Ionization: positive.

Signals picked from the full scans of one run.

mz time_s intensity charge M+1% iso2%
326.143 122 7.3e3 - - -
427.224 122 7.2e3 2 38 -
273.061 123 7.3e3 - - -
247.128 123 2.6e4 1 12 -
472.241 123 1.1e4 1 19 -
273.058 123 7.4e3 - - -
201.123 123 7.1e3 - - -
137.045 123 5.2e3 - - -
258.130 123 3.4e3 - - -
160.987 124 1.5e4 - - -
311.124 124 6.7e3 1 18 -
276.181 124 3.4e3 - - -
295.129 124 1.7e4 1 14 -
407.228 125 4.8e3 - - -
271.916 125 3.4e3 - - -
239.969 125 6.3e3 - - -
255.942 126 1.6e4 - - -
302.197 126 4.1e3 - - -
242.100 127 1.9e4 1 11 -
383.027 127 3.5e3 - - -
258.064 127 1.8e4 - - -
317.101 127 5.9e3 - - -
299.091 127 5.8e3 1 18 -
150.049 127 4.9e3 - - -
138.541 127 4.1e3 - - -
298.038 127 3.6e3 - - -
272.936 128 6.4e3 - - -
334.113 128 1.3e4 1 15 -
180.088 128 5.4e3 - - -
384.114 128 1.5e4 - - -
269.113 129 5.1e3 - - -
344.113 129 4.4e3 - - -
201.123 129 1.5e4 - - -
229.118 129 1.0e4 - - -
269.109 129 5.5e3 - - -
212.090 129 4.2e3 - - -
285.076 129 3.5e3 - - -
120.080 130 1.7e4 - - -
223.105 130 1.5e4 - - -
431.531 130 4.8e3 3 61 -
282.907 131 3.4e3 - - -
236.070 131 5.0e3 - - -
408.882 132 6.7e3 3 62 -
194.152 132 5.5e3 - - -
207.111 132 4.7e3 - - -
165.046 132 4.1e3 - - -
361.170 132 3.4e3 - - -
118.122 132 7.0e3 - - -
201.043 132 6.1e3 - - -
274.965 132 4.3e3 - - -
169.045 132 7.1e3 - - -
543.278 133 4.4e3 1 28 -
239.966 133 7.8e3 - - -
145.001 133 3.6e3 - - -
297.169 133 1.6e4 2 35 -
334.159 133 7.4e3 1 18 -
254.135 133 6.0e3 - - -
236.073 133 4.9e3 - - -
173.078 133 4.3e3 - - -
271.916 133 3.8e3 - - -
195.062 133 3.5e3 - - -
228.100 134 5.9e3 - - -
365.212 134 3.0e4 2 38 -
472.756 134 7.2e3 2 47 -
384.184 134 4.2e3 2 45 -
243.184 134 7.2e3 - - -
302.196 135 2.2e4 1 14 -
485.357 135 1.9e4 1 28 -
139.018 135 1.3e4 - - -
504.281 135 7.2e3 1 24 -
185.022 135 1.4e4 - - -
257.975 135 1.1e4 - - -
391.229 136 2.4e4 3 63 -
586.339 136 6.4e3 2 59 -
126.989 136 4.2e3 - - -
271.916 136 3.9e3 - - -
296.133 136 3.8e3 - - -
304.177 136 3.5e3 1 35 -
142.976 137 1.5e4 - - -
202.013 137 6.6e3 - - -
70.012 137 6.0e3 - - -
239.149 138 5.7e3 - - -
201.110 138 4.2e3 - - -
136.062 138 1.6e4 1 7 -
320.079 138 6.6e3 - - -
360.019 138 5.8e3 1 14 47
544.054 138 3.5e3 - - -
570.808 138 4.5e3 2 100 -
588.815 138 4.3e3 2 39 -
588.565 138 3.7e3 2 85 -
353.218 138 3.4e3 - - -
571.060 139 5.6e3 2 38 -
569.321 139 3.8e3 2 35 -
551.562 139 3.7e3 - - -
334.138 139 4.1e3 - - -
243.184 140 2.2e4 2 28 -
346.222 140 1.1e4 1 20 -
348.176 140 6.1e3 1 19 -
601.332 140 4.1e3 1 30 -
132.080 140 3.2e4 1 11 -
117.057 140 3.2e4 - - -
115.053 140 3.0e4 1 11 -
227.078 140 2.7e4 1 11 -
447.134 140 2.3e4 1 16 -
130.064 140 2.1e4 1 13 -
142.065 140 1.9e4 - - -
243.044 140 1.6e4 - - -
306.038 140 1.4e4 1 12 -
373.001 140 1.3e4 1 15 -
284.071 140 1.2e4 - - -
145.083 140 1.2e4 - - -
302.080 140 9.9e3 1 18 -
273.071 140 7.5e3 - - -
290.056 140 5.9e3 - - -
341.011 140 5.7e3 - - -
193.520 140 5.2e3 - - -
391.011 140 4.6e3 1 25 -
311.031 140 4.6e3 - - -
91.053 140 4.5e3 - - -
531.085 140 3.9e3 - - -
357.022 140 3.4e3 - - -
178.134 141 1.1e4 1 11 -
160.075 141 7.4e3 - - -
375.035 141 3.6e3 - - -
261.143 141 9.3e3 - - -
366.183 141 9.3e3 3 56 -
414.907 141 8.9e3 3 71 -
474.753 141 6.0e3 - - -
548.771 141 5.4e3 2 74 -
386.628 142 6.6e3 2 33 -
297.169 142 3.8e3 - - -
257.979 143 9.7e3 - - -
734.304 143 8.1e3 1 29 12
577.260 143 2.6e4 1 26 6
475.254 143 1.5e4 2 60 -
475.505 143 1.4e4 - - -
633.334 143 1.2e4 3 106 -
441.331 143 1.0e4 1 25 -
221.169 143 6.5e3 - - -
718.041 143 4.7e3 3 110 -
484.742 143 4.3e3 2 60 -
376.171 143 3.4e3 - - -
658.837 143 5.3e3 2 70 -
484.993 143 4.5e3 - - -
534.292 143 7.7e3 3 72 -
400.971 143 4.7e3 2 49 -
532.779 143 4.7e3 2 35 -
532.531 143 4.0e3 2 66 -
332.180 143 3.9e3 - - -
401.217 144 3.6e3 - - -
437.261 144 8.3e3 2 48 -
534.286 144 6.3e3 3 103 -
692.043 144 5.2e3 3 109 -
271.916 145 3.6e3 - - -
590.304 145 3.4e3 2 40 -
261.143 145 2.8e4 1 12 -
298.040 145 3.5e3 - - -
390.185 145 5.2e3 - - -
384.772 145 5.0e3 2 50 -
274.965 146 4.2e3 - - -
236.073 146 4.0e3 - - -
487.255 146 3.8e3 - - -
305.158 146 3.2e4 1 11 -
283.175 146 1.1e4 - - -
487.506 146 3.4e3 2 40 -
420.539 147 4.4e3 3 62 -
316.212 148 2.6e4 1 14 -
301.119 148 8.4e3 - - -
239.966 149 8.6e3 - - -
470.723 149 7.5e3 2 50 -
506.518 149 4.7e3 2 31 -
236.070 149 3.8e3 - - -
384.773 149 1.4e4 2 44 -
218.151 151 6.0e3 - - -
344.181 151 4.5e3 - - -
88.953 151 2.0e4 - - -
194.154 151 1.1e4 - - -
318.878 151 1.1e4 - - -
280.097 151 7.3e3 - - -
100.113 151 7.2e3 - - -
299.045 151 7.1e3 - - -
88.023 151 7.1e3 - - -
368.848 151 5.9e3 - - -
120.081 151 5.9e3 - - -
77.039 151 4.2e3 - - -
257.975 151 1.1e4 1 19 -
585.374 151 9.8e3 1 33 -
271.916 152 3.6e3 - - -
510.584 152 1.4e4 3 92 -
295.128 152 1.2e4 1 13 -
130.158 153 4.9e3 - - -
349.184 153 2.7e4 1 13 -
327.201 153 1.6e4 1 14 -
344.227 153 1.1e4 1 16 -
199.188 153 3.5e3 - - -
147.092 154 5.0e3 - - -
421.989 154 3.8e3 2 47 -
358.198 155 8.3e3 1 18 -
246.170 156 1.7e4 - - -
564.317 156 3.9e3 2 57 -
783.548 156 5.0e3 - - -
928.874 156 4.9e3 1 35 -
627.830 156 4.6e3 3 68 -
627.994 156 3.8e3 3 59 -
779.723 156 3.8e3 3 71 -
699.790 156 3.4e3 - - -
514.158 156 3.4e3 - - -
679.212 156 3.4e4 - - -
792.240 156 3.0e4 - - -
578.055 156 2.9e4 1 12 -
678.926 156 2.9e4 - - -
679.355 156 2.8e4 - - -
777.058 156 2.7e4 1 9 -
791.910 156 2.4e4 3 122 -
925.280 156 2.4e4 - - -
932.271 156 2.3e4 1 11 -
924.278 156 2.3e4 - - -
792.411 156 2.2e4 - - -
776.892 156 2.1e4 3 119 -
578.804 156 1.9e4 - - -
932.471 156 1.9e4 - - -
777.393 156 1.8e4 - - -
594.311 156 1.7e4 - - -
679.498 156 1.6e4 - - -
932.068 156 1.6e4 1 29 -
594.436 156 1.5e4 - - -
587.058 156 1.4e4 2 47 -
950.289 156 1.3e4 - - -
932.670 156 1.3e4 - - -
594.562 156 1.2e4 - - -
709.937 156 1.2e4 - - -
678.781 156 1.1e4 1 39 -
950.491 156 1.1e4 - - -
791.743 156 1.1e4 1 74 -
666.052 156 9.8e3 - - -
950.087 156 9.7e3 1 34 -
679.641 156 9.6e3 - - -
710.220 156 8.6e3 - - -
783.234 156 8.5e3 - - -
776.727 156 8.4e3 1 78 -
932.870 156 8.4e3 - - -
939.857 156 8.2e3 - - -
578.931 156 8.1e3 - - -
950.689 156 7.8e3 - - -
931.864 156 7.1e3 - - -
774.398 156 7.1e3 3 72 -
929.272 156 7.0e3 - - -
783.391 156 6.7e3 - - -
666.478 156 6.5e3 - - -
939.666 156 6.5e3 1 27 -
828.423 156 6.4e3 - - -
940.056 156 6.3e3 - - -
798.403 156 5.9e3 3 84 -
950.887 156 5.6e3 - - -
586.934 156 5.5e3 - - -
783.555 156 5.5e3 - - -
798.239 156 5.4e3 3 116 -
594.811 156 5.3e3 - - -
929.474 156 5.3e3 - - -
594.060 156 5.1e3 - - -
666.625 156 5.0e3 - - -
658.837 156 4.9e3 2 73 -
940.258 156 4.8e3 - - -
936.862 156 4.6e3 - - -
957.879 156 4.5e3 - - -
621.445 156 4.5e3 - - -
958.081 156 4.3e3 - - -
946.477 156 4.0e3 - - -
783.715 156 3.9e3 - - -
695.359 156 3.8e3 - - -
755.712 156 3.7e3 3 73 -
695.500 156 3.6e3 - - -
665.908 156 3.6e3 - - -
699.649 156 3.4e3 - - -
782.574 157 3.4e4 - - -
671.064 157 3.3e4 - - -
749.392 157 2.9e4 - - -
642.482 157 2.8e4 - - -
670.780 157 2.8e4 1 8 -
642.623 157 2.5e4 - - -
671.208 157 2.5e4 - - -
782.410 157 2.4e4 3 119 -
642.338 157 2.4e4 - - -
782.908 157 2.1e4 - - -
587.183 157 1.7e4 - - -
587.311 157 1.7e4 - - -
671.353 157 1.5e4 - - -
938.887 157 1.3e4 - - -
562.420 157 1.3e4 - - -
587.434 157 1.3e4 - - -
594.186 157 1.3e4 2 57 -
939.087 157 1.2e4 - - -
899.066 157 1.2e4 - - -
670.636 157 1.2e4 1 31 -
562.171 157 1.1e4 2 55 -
938.686 157 1.1e4 - - -
710.078 157 1.1e4 - - -
666.341 157 1.0e4 - - -
666.194 157 1.0e4 - - -
562.547 157 1.0e4 - - -
642.195 157 9.9e3 1 22 -
899.272 157 9.5e3 - - -
828.092 157 9.1e3 - - -
898.869 157 8.5e3 1 24 -
782.242 157 8.4e3 - - -
709.791 157 8.2e3 - - -
671.494 157 7.7e3 - - -
939.287 157 7.4e3 - - -
783.383 157 6.8e3 - - -
827.922 157 6.8e3 3 116 -
929.072 157 6.4e3 - - -
899.464 157 6.0e3 - - -
788.897 157 5.9e3 - - -
562.047 157 5.2e3 - - -
710.367 157 5.0e3 - - -
798.732 157 4.9e3 - - -
643.055 157 4.7e3 - - -
750.057 157 4.7e3 - - -
939.483 157 4.7e3 - - -
788.730 157 4.5e3 3 108 -
621.320 157 4.3e3 - - -
709.654 157 4.0e3 - - -
946.674 157 3.9e3 - - -
938.482 157 3.7e3 - - -
587.684 157 3.5e3 - - -
949.886 157 3.5e3 - - -
782.404 157 2.3e4 3 124 -
749.224 157 2.1e4 3 114 -
749.728 157 1.7e4 - - -
642.767 157 1.6e4 - - -
562.295 157 1.5e4 - - -
642.909 157 1.0e4 - - -
749.056 157 9.1e3 1 48 -
899.665 157 4.2e3 - - -
898.668 157 3.5e3 - - -
671.347 157 1.4e4 - - -
745.415 157 6.4e3 1 37 -
383.895 158 3.8e3 3 85 -
754.229 158 2.0e4 - - -
646.917 158 1.5e4 - - -
320.124 158 1.3e4 1 15 -
754.565 158 1.2e4 - - -
647.057 158 8.4e3 - - -
565.677 158 7.1e3 - - -
753.901 158 6.1e3 1 58 -
647.201 158 4.4e3 - - -
677.495 158 3.4e3 - - -
646.629 159 2.4e4 - - -
646.774 159 2.2e4 - - -
565.928 159 2.1e4 - - -
646.483 159 1.9e4 - - -
566.052 159 1.9e4 - - -
565.803 159 1.6e4 2 56 -
754.067 159 1.5e4 3 114 -
566.179 159 1.3e4 - - -
646.344 159 7.9e3 1 31 -
904.878 159 7.3e3 - - -
905.074 159 7.3e3 - - -
904.671 159 6.8e3 - - -
905.277 159 5.8e3 - - -
677.639 159 3.6e3 - - -
760.555 159 3.4e3 3 69 -
488.001 159 3.9e3 2 62 -
390.604 159 6.4e3 - - -
390.804 159 6.1e3 - - -
706.533 159 5.1e3 - - -
706.369 159 4.7e3 3 107 -
488.251 159 4.4e3 - - -
388.253 160 1.7e4 1 16 -
393.209 160 1.6e4 1 17 -
371.226 160 7.5e3 1 17 -
391.004 160 3.7e3 - - -
593.908 160 9.8e3 - - -
594.108 160 8.3e3 - - -
593.706 160 5.0e3 - - -
742.132 160 4.5e3 - - -
571.100 160 9.1e3 - - -
571.298 160 8.5e3 - - -
570.896 160 7.3e3 - - -
571.501 160 4.9e3 - - -
713.620 160 4.2e3 2 54 -
727.877 161 8.0e3 1 40 -
599.388 161 6.5e3 1 32 -
624.041 161 5.6e3 - - -
667.093 161 4.7e3 2 43 -
666.842 161 3.9e3 2 94 -
728.213 161 1.8e4 - - -
624.330 161 1.5e4 - - -
728.044 161 1.5e4 3 99 -
624.188 161 1.2e4 - - -
873.654 161 7.6e3 - - -
873.453 161 6.7e3 1 18 -
873.851 161 6.4e3 - - -
584.974 161 4.6e3 3 81 -
624.758 161 4.5e3 - - -
701.964 161 4.5e3 - - -
701.768 161 4.3e3 - - -
874.057 161 4.1e3 - - -
702.166 161 4.0e3 - - -
873.253 161 3.4e3 1 67 -
